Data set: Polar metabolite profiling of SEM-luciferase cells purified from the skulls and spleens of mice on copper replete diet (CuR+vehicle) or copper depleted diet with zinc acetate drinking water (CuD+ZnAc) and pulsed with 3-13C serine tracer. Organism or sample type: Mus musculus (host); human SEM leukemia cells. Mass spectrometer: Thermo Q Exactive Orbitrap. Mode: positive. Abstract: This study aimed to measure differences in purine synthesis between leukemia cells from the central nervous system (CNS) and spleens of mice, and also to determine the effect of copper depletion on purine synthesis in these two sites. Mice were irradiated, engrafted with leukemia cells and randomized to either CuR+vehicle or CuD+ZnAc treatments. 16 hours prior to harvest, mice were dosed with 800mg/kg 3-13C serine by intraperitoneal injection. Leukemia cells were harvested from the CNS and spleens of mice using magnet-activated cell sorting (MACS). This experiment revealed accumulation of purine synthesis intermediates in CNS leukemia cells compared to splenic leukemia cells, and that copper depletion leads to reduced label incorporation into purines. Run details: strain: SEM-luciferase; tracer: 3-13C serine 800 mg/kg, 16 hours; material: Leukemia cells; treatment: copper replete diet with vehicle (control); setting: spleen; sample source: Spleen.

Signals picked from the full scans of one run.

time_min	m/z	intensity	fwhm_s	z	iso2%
0.11	112.112	1.1e5	16	-	-
0.15	283.181	1.1e5	19	-	-
0.15	236.160	1.1e5	25	-	-
0.17	390.265	9.2e4	9	-	-
0.19	466.381	1.0e5	9	-	-
0.19	164.143	9.2e4	15	-	-
0.19	179.034	8.9e4	15	-	-
0.19	323.255	8.3e4	11	-	-
0.21	330.138	1.1e5	19	-	-
0.21	74.079	1.1e5	7	-	-
0.21	230.198	9.3e4	9	-	-
0.21	191.163	8.9e4	11	-	-
0.21	185.091	8.7e4	13	-	-
0.21	442.338	8.3e4	9	-	-
0.23	796.510	1.0e5	8	-	-
0.23	228.119	1.0e5	9	-	-
0.23	254.169	9.1e4	13	-	-
0.23	533.259	8.8e4	8	-	-
0.23	316.198	8.3e4	16	-	-
0.25	89.079	9.4e4	21	-	-
0.25	388.250	7.7e4	9	-	-
0.25	137.107	7.6e4	11	-	-
0.27	74.113	9.1e4	13	-	-
0.29	290.231	1.1e5	26	-	-
0.29	196.096	1.0e5	13	-	-
0.33	182.080	1.1e5	14	-	-
0.33	124.075	9.2e4	11	-	-
0.33	512.252	7.9e4	9	-	-
0.33	173.164	7.4e4	11	-	-
0.35	183.137	1.0e5	27	-	-
0.35	326.994	9.2e4	13	-	-
0.37	369.365	1.1e5	43	-	-
0.37	530.241	1.0e5	19	-	-
0.37	287.242	9.6e4	13	-	-
0.37	442.338	9.6e4	7	-	-
0.37	210.110	9.3e4	32	-	-
0.37	240.155	8.8e4	7	-	-
0.37	216.156	8.3e4	19	-	-
0.39	152.106	1.1e5	8	-	-
0.39	439.357	1.1e5	5	-	-
0.39	334.296	1.1e5	6	-	-
0.39	147.091	1.0e5	9	-	-
0.39	282.106	9.7e4	9	-	-
0.39	360.221	9.1e4	19	-	-
0.39	78.834	8.7e4	21	-	-
0.41	170.092	1.9e5	15	-	-
0.41	165.076	1.2e5	13	-	-
0.41	137.070	1.0e5	20	-	-
0.41	340.332	9.2e4	9	-	-
0.41	228.210	9.1e4	9	-	-
0.41	201.167	8.4e4	8	-	-
0.45	234.181	8.5e4	19	-	-
0.47	230.135	9.3e4	13	-	-
0.47	240.176	8.8e4	30	-	-
0.47	140.106	8.6e4	13	-	-
0.48	152.081	2.3e5	9	-	-
0.48	148.086	1.6e5	9	-	-
0.48	139.086	1.6e5	21	-	-
0.48	164.081	1.5e5	13	-	-
0.48	205.106	1.3e5	8	-	-
0.48	220.116	1.2e5	12	-	-
0.48	229.175	1.0e5	41	-	-
0.48	132.101	9.3e4	7	-	-
0.48	214.142	9.0e4	6	-	-
0.48	185.091	8.9e4	6	-	-
0.50	97.076	6.4e5	5	-	-
0.50	103.086	5.6e5	4	-	-
0.50	137.082	4.4e5	14	-	-
0.50	154.097	4.1e5	7	-	-
0.50	126.102	3.8e5	9	-	-
0.50	117.065	3.4e5	5	-	-
0.50	110.071	3.2e5	5	-	-
0.50	151.097	3.0e5	7	-	-
0.50	150.102	2.1e5	19	-	-
0.50	274.902	1.9e5	89	-	-
0.50	129.102	1.6e5	29	-	-
0.50	89.071	1.4e5	14	-	-
0.50	313.273	1.4e5	28	-	-
0.50	142.097	1.3e5	7	-	-
0.50	191.092	1.2e5	8	-	-
0.50	99.055	1.1e5	23	-	-
0.50	123.091	1.1e5	21	-	-
0.50	184.132	1.1e5	21	-	-
0.50	123.066	1.1e5	7	-	-
0.50	411.355	1.0e5	30	-	-
0.50	178.097	9.9e4	7	-	-
0.50	164.143	9.6e4	34	-	-
0.50	209.101	9.4e4	7	-	-
0.50	216.121	9.0e4	7	-	-
0.52	547.486	8.9e4	13	-	-
0.54	270.235	9.3e4	12	-	-
0.54	368.148	9.2e4	14	-	-
0.56	309.215	1.0e5	14	-	-
0.56	522.218	1.0e5	6	-	-
0.58	796.510	1.2e5	40	-	-
0.58	448.264	1.0e5	19	-	-
0.58	375.302	9.0e4	11	-	-
0.60	103.086	4.4e5	14	-	-
0.60	336.296	1.2e5	16	-	-
0.60	765.545	1.1e5	9	-	-
0.60	213.158	1.0e5	29	-	-
0.60	182.080	1.0e5	19	-	-
0.60	128.106	9.5e4	7	-	-
0.60	492.375	9.2e4	7	-	-
0.60	147.080	8.2e4	9	-	-
0.60	284.285	7.7e4	9	-	-
0.60	290.242	7.4e4	9	-	-
0.62	354.211	1.2e5	54	-	-
0.62	219.054	1.1e5	61	-	-
0.62	102.091	1.0e5	18	-	-
0.62	90.055	1.0e5	30	-	-
0.62	282.269	1.0e5	8	-	-
0.62	278.111	9.1e4	8	-	-
0.62	332.265	8.9e4	15	-	-
0.62	137.095	8.5e4	11	-	-
0.64	272.178	9.3e4	27	-	-
0.64	196.096	9.2e4	19	-	-
0.64	301.078	8.5e4	5	-	-
0.66	278.238	2.7e5	49	-	-
0.68	173.136	1.1e5	11	-	-
0.70	725.458	1.3e5	22	-	-
0.70	326.994	1.1e5	9	-	-
0.72	651.437	1.0e5	9	-	-
0.72	647.497	1.0e5	7	-	-
0.72	139.987	9.9e4	20	-	-
0.72	433.305	9.1e4	7	-	-
0.72	330.139	7.8e4	9	-	-
0.74	98.071	8.7e5	6	-	-
0.74	137.082	5.8e5	6	-	-
0.74	193.108	3.9e5	6	-	-
0.74	232.115	1.8e5	7	-	-
0.74	167.092	1.7e5	9	-	-
0.74	202.108	1.6e5	8	-	-
0.74	439.356	1.4e5	16	-	-
0.74	165.076	1.4e5	9	-	-
0.74	473.314	1.4e5	7	-	-
0.74	299.150	1.3e5	28	-	-
0.74	214.142	1.3e5	43	-	-
0.74	195.185	1.3e5	37	-	-
0.74	372.219	1.2e5	28	-	-
0.74	72.162	1.1e5	53	-	-
0.74	167.081	1.1e5	12	-	-
0.74	228.155	1.1e5	12	-	-
0.74	518.223	1.0e5	21	-	-
0.74	259.081	9.9e4	15	-	-
0.74	334.296	9.2e4	20	-	-
0.74	70.065	8.7e4	14	-	-
0.76	432.255	1.3e5	82	-	-
0.76	312.264	1.3e5	21	-	-
0.76	300.253	1.2e5	19	-	-
0.76	196.132	1.1e5	11	-	-
0.76	502.213	1.1e5	20	-	-
0.76	154.122	1.0e5	54	-	-
0.76	95.060	9.7e4	15	-	-
0.76	452.368	9.0e4	19	-	-
0.76	166.064	8.7e4	9	-	-
0.76	121.028	7.8e4	12	-	-
0.78	411.336	9.8e4	23	-	-
0.80	169.169	1.2e5	60	-	-
0.80	814.431	9.3e4	9	-	-
0.84	284.187	1.1e5	5	-	-
0.86	282.106	1.1e5	20	-	-
0.86	527.401	1.0e5	13	-	-
0.86	142.086	9.0e4	14	-	-
0.87	316.198	7.3e4	14	-	-
0.89	73.076	8.5e5	5	-	-
0.89	137.082	6.0e5	6	-	-
0.89	154.097	5.3e5	5	-	-
0.89	136.086	4.8e5	6	-	-
0.89	151.097	4.0e5	6	-	-
0.89	163.097	3.8e5	6	-	-
0.89	152.081	3.3e5	7	-	-
0.89	175.097	3.2e5	9	-	-
0.89	168.112	2.6e5	9	-	-
0.89	170.092	2.6e5	6	-	-
0.89	137.070	1.7e5	8	-	-
0.89	129.102	1.3e5	7	-	-
0.89	299.150	1.2e5	42	-	-
0.89	183.137	1.0e5	19	-	-
0.89	256.148	7.6e4	8	-	-
0.91	179.092	4.7e5	8	-	-
0.91	155.092	3.2e5	9	-	-
0.91	504.330	2.6e5	21	-	-
0.91	234.072	1.9e5	84	-	-
0.91	302.184	1.2e5	9	-	-
0.91	290.231	1.1e5	14	-	-
0.91	429.363	1.1e5	23	-	-
0.91	115.050	1.1e5	23	-	-
0.91	210.195	1.0e5	8	-	-
0.91	343.279	9.5e4	13	-	-
0.91	124.112	9.3e4	13	-	-
0.91	162.091	9.3e4	14	-	-
0.91	123.116	9.1e4	13	-	-
0.91	328.282	8.2e4	16	-	-
0.93	103.086	5.5e5	5	-	-
0.95	443.395	1.2e5	21	-	-
0.95	140.106	1.1e5	6	-	-
0.95	278.112	9.4e4	6	-	-
0.95	433.305	8.7e4	6	-	-
0.95	208.131	8.6e4	6	-	-
0.95	270.235	8.2e4	16	-	-
0.99	483.379	1.2e5	7	-	-
0.99	168.065	9.8e4	15	-	-
1.01	300.205	1.3e5	68	-	-
1.01	445.309	1.2e5	14	-	-
1.01	191.163	1.1e5	72	-	-
1.01	312.264	8.0e4	8	-	-
1.03	234.913	2.7e5	92	-	-
1.03	168.945	2.0e5	85	-	-
1.03	433.365	9.7e4	5	-	-
1.05	168.112	6.2e5	7	-	-
1.05	115.086	5.7e5	7	-	-
1.05	127.086	5.0e5	7	-	-
1.05	156.076	4.4e5	6	-	-
1.05	138.066	4.3e5	7	-	-
1.05	109.076	1.6e5	9	-	-
1.05	86.060	1.3e5	19	-	-
1.05	102.091	1.2e5	11	-	-
1.05	287.243	9.7e4	11	-	-
1.07	154.097	9.1e5	6	-	-
1.07	151.097	8.4e5	6	-	-
1.07	97.076	7.8e5	11	-	-
1.07	136.086	7.5e5	6	-	-
1.07	179.092	6.8e5	5	-	-
1.07	163.097	6.3e5	5	-	-
1.07	145.097	6.2e5	6	-	-
1.07	125.070	5.8e5	14	-	-
1.07	155.092	5.5e5	7	-	-
1.07	113.070	5.4e5	7	-	-
1.07	166.097	5.4e5	6	-	-
1.07	181.108	4.9e5	7	-	-
1.07	175.097	4.9e5	7	-	-
1.07	152.081	4.9e5	5	-	-
1.07	165.113	4.6e5	9	-	-
1.07	207.122	4.6e5	7	-	-
1.07	117.065	4.3e5	7	-	-
1.07	149.081	4.2e5	6	-	-
1.07	167.092	4.2e5	7	-	-
1.07	206.102	4.1e5	6	-	-
1.07	177.113	4.1e5	6	-	-
1.07	126.066	4.1e5	6	-	-
1.07	191.092	4.0e5	6	-	-
1.07	202.108	3.8e5	7	-	-
1.07	110.071	3.8e5	12	-	-
1.07	123.066	3.8e5	7	-	-
1.07	150.102	3.7e5	6	-	-
1.07	164.092	3.6e5	7	-	-
1.07	138.102	3.3e5	9	-	-
1.07	164.081	3.3e5	6	-	-
1.07	148.086	3.0e5	8	-	-
1.07	139.097	3.0e5	7	-	-
1.07	139.086	2.8e5	7	-	-
1.07	129.102	2.6e5	8	-	-
1.07	142.097	2.6e5	7	-	-
1.07	161.081	2.3e5	8	-	-
1.07	168.076	2.1e5	11	-	-
1.07	216.121	1.9e5	7	-	-
1.07	137.070	1.7e5	5	-	-
1.07	230.135	1.7e5	30	-	-
1.07	301.129	1.6e5	46	-	-
1.07	213.096	1.2e5	13	-	-
1.07	388.250	1.1e5	28	-	-
1.09	89.071	1.7e5	9	-	-
1.09	99.091	1.6e5	57	-	-
1.09	87.055	1.6e5	19	-	-
1.09	151.086	1.3e5	9	-	-
1.09	302.221	1.0e5	49	-	-
1.11	256.169	1.3e5	70	-	-
1.11	325.207	1.0e5	7	-	-
1.13	126.102	5.4e5	11	-	-
1.13	153.113	2.1e5	9	-	-
1.13	140.106	1.1e5	6	-	-
1.13	326.291	9.7e4	15	-	-
1.15	174.127	1.3e5	30	-	-
1.15	72.161	9.3e4	29	-	-
1.15	78.722	8.9e4	8	-	-
1.17	243.201	1.2e5	36	-	-
1.17	179.060	1.1e5	20	-	-
1.17	354.174	1.1e5	28	-	-
1.17	448.264	1.0e5	6	-	-
1.17	326.994	9.3e4	12	-	-
1.17	173.136	9.2e4	14	-	-
1.17	188.127	8.8e4	20	-	-
1.17	136.075	8.6e4	13	-	-
1.19	328.991	9.8e4	14	-	-
1.21	282.269	1.2e5	14	-	-
1.21	460.393	1.1e5	15	-	-
1.21	312.114	1.0e5	23	-	-
1.21	278.111	9.5e4	11	-	-
1.21	465.348	9.3e4	13	-	-
1.21	370.149	9.2e4	11	-	-
1.22	333.286	1.3e5	84	-	-
1.22	147.091	1.2e5	48	-	-
1.22	334.296	1.1e5	34	-	-
1.22	124.112	1.1e5	16	-	-
1.22	283.181	1.0e5	20	-	-
1.22	548.194	9.9e4	28	-	-
1.22	196.132	9.2e4	29	-	-
1.22	372.219	8.7e4	20	-	-
1.22	533.259	8.2e4	14	-	-
1.22	312.264	7.7e4	16	-	-
1.24	439.356	1.1e5	41	-	-
1.24	433.365	9.2e4	9	-	-
1.24	290.231	9.0e4	12	-	-
1.24	78.723	8.3e4	9	-	-
1.26	102.091	1.2e5	25	-	-
1.26	445.309	1.1e5	28	-	-
1.26	354.211	1.1e5	26	-	-
1.26	527.401	1.1e5	25	-	-
1.26	796.510	1.1e5	27	-	-
1.26	222.109	1.1e5	22	-	-
1.26	258.199	1.0e5	25	-	-
1.26	270.235	1.0e5	18	-	-
1.26	762.564	9.8e4	11	-	-
1.26	72.162	9.8e4	22	-	-
1.26	150.112	8.4e4	12	-	-
1.26	214.226	7.5e4	8	-	-
1.28	213.158	9.3e4	20	-	-
1.28	164.143	9.1e4	32	-	-
1.28	261.061	8.4e4	6	-	-
1.28	238.175	8.4e4	21	-	-
1.28	259.081	8.4e4	11	-	-
1.30	250.171	4.0e5	67	-	-
1.30	518.223	1.3e5	33	-	-
1.30	200.127	1.2e5	23	-	-
1.30	359.355	1.1e5	27	-	-
1.30	790.590	1.1e5	13	-	-
1.30	162.091	1.1e5	22	-	-
1.30	152.106	1.0e5	28	-	-
1.30	448.207	9.5e4	13	-	-
1.30	180.174	9.1e4	9	-	-
1.30	163.075	8.5e4	13	-	-
1.30	812.582	8.5e4	13	-	-
1.32	128.106	1.1e5	18	-	-
1.32	724.454	1.0e5	26	-	-
1.32	287.243	1.0e5	23	-	-
1.32	147.080	9.0e4	14	-	-
1.32	149.059	7.3e4	14	-	-
1.36	472.334	1.1e5	16	-	-
1.36	166.064	1.0e5	14	-	-
1.36	216.156	8.4e4	28	-	-
1.36	221.014	8.2e4	19	-	-
1.38	371.143	3.1e5	78	-	-
1.38	266.165	1.8e5	57	-	-
1.38	377.307	1.3e5	61	-	-
1.38	458.281	1.2e5	28	-	-
1.38	398.360	1.1e5	20	-	-
1.38	522.218	1.1e5	30	-	-
1.38	647.352	8.8e4	14	-	-
1.40	476.299	1.4e5	13	-	-
1.40	184.132	1.2e5	60	-	-
1.40	309.215	9.0e4	15	-	-
1.42	240.176	1.1e5	25	-	-
1.42	301.078	8.5e4	12	-	-
1.44	222.146	1.1e5	37	-	-
1.44	196.096	9.5e4	16	-	-
1.48	190.108	1.2e5	7	-	-
1.48	369.365	1.1e5	42	-	-
1.48	374.344	9.9e4	21	-	-
1.48	189.113	8.9e4	9	-	-
1.50	214.142	1.0e5	12	-	-
1.50	142.086	9.5e4	29	-	-
1.50	571.427	9.3e4	22	-	-
1.50	75.093	8.8e4	15	-	-
1.52	144.927	8.0e5	75	-	-
1.52	357.130	2.7e5	57	-	-
1.52	136.039	2.4e5	69	-	-
1.52	408.286	1.9e5	61	-	-
1.52	270.308	1.9e5	21	-	-
1.52	429.363	1.3e5	32	-	-
1.52	238.085	1.3e5	70	-	-
1.52	258.162	1.1e5	41	-	-
1.52	483.379	1.1e5	29	-	-
1.52	360.346	1.0e5	14	-	-
1.52	448.207	8.7e4	6	-	-
1.54	411.355	1.6e5	56	-	-
1.54	115.050	1.3e5	32	-	-
1.54	396.373	1.0e5	27	-	-
1.54	290.231	1.0e5	13	-	-
1.54	333.320	9.9e4	6	-	-
1.56	78.955	1.5e5	76	-	-
1.56	556.408	1.3e5	68	-	-
1.56	269.203	1.3e5	20	-	-
1.56	74.098	1.2e5	19	-	-
1.56	334.281	1.2e5	30	-	-
1.56	435.194	1.1e5	55	-	-
1.58	385.159	1.8e5	68	-	-
1.58	445.152	1.4e5	32	-	-
1.58	228.155	1.2e5	44	-	-
1.58	376.299	1.1e5	27	-	-
1.58	325.206	1.0e5	14	-	-
1.63	859.501	2.4e5	10	1	-
1.65	840.543	7.8e5	22	1	-
1.65	577.484	5.8e5	12	-	-
1.65	149.081	5.3e5	6	-	-
1.65	138.066	4.4e5	6	-	-
1.65	125.082	4.4e5	6	-	-
1.65	113.070	4.2e5	6	-	-
1.65	110.071	4.0e5	8	-	-
1.65	885.518	3.1e5	17	1	-
